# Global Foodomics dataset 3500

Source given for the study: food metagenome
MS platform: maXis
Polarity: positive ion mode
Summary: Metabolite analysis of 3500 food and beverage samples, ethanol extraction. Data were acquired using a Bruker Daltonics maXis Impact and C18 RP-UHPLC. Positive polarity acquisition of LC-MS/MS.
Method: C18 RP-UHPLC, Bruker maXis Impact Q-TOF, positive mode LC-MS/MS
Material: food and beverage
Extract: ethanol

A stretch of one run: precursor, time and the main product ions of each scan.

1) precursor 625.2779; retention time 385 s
strong (>30%): 622.0292
medium (5-30%): 540.0074 623.0322
weak (<5%): 393.9694 455.9893 475.9932 477.9875 558.0153

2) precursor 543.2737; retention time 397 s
strong (>30%): 147.0435
medium (5-30%): 119.0883 148.0469 225.0896 229.0871 265.1212 309.1108 310.1141 349.1433
weak (<5%): 107.0462 121.0277 135.0803 137.0621 177.0580 217.1593 226.0935 350.1495 541.3018

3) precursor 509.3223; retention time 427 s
strong (>30%): 509.3255
medium (5-30%): 147.0438 176.9909 195.0051 257.1572 273.1462 275.1641 313.2721 507.2751 507.3048

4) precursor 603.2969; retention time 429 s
strong (>30%): 177.0543 219.0634 295.1334
medium (5-30%): 119.0844 145.0307 178.0570 203.0706 245.0913 253.1247 263.1062 267.0982 269.1531 277.1199 280.1029 281.1137 285.1102 293.1166 296.1350 363.1580 403.1972 487.2122 488.2148
weak (<5%): 149.0571 161.0640 189.0552 221.0954 235.1086 286.1140 297.1311 311.1644 337.1439 393.2047 485.2665

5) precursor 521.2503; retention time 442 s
strong (>30%): 177.0543 285.1113 369.1366
medium (5-30%): 145.0262 151.0741 161.0609 175.0756 178.0549 184.0710 219.0664 245.0793 253.0854 286.1144 370.1398
weak (<5%): 93.0699 225.0934 255.1317

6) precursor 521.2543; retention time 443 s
strong (>30%): 177.0543 285.1128
medium (5-30%): 137.0584 145.0261 147.0453 151.0390 151.0766 161.0596 175.0787 176.0780 178.0590 179.0647 184.0714 219.0651 225.0865 245.0802 253.0851 259.0991 286.1171 369.1328 370.1367 519.2698

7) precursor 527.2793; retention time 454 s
strong (>30%): 147.0451 189.0550
medium (5-30%): 119.0839 121.1019 137.0581 190.0583 309.1131 525.3180
weak (<5%): 171.0459 225.0943 365.2109

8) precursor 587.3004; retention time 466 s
strong (>30%): 177.0543 219.0649
medium (5-30%): 119.0857 220.0685
weak (<5%): 121.1022 137.0580 145.0291 151.0737 178.0573 216.1353

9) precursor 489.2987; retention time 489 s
strong (>30%): 487.3607 489.2962
medium (5-30%): 239.1427 255.1359 258.1602 487.2816
weak (<5%): 119.0875 217.1581 256.1379 257.1474 259.1600 269.1149 271.1275

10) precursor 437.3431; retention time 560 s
strong (>30%): 121.1012 163.1130 219.1732 435.3035 437.3401
medium (5-30%): 119.0825 123.0785 149.0951 157.0996

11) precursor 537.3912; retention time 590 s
strong (>30%): 239.1401 257.1501
medium (5-30%): 119.0848 240.1377 258.1548 259.1572 495.2986 537.3979

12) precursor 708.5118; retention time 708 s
strong (>30%): 495.2680 551.3291 552.3340 607.3903 608.3925 663.4536 664.4575
medium (5-30%): 203.0527 496.2733 553.3295 607.3160 609.4023
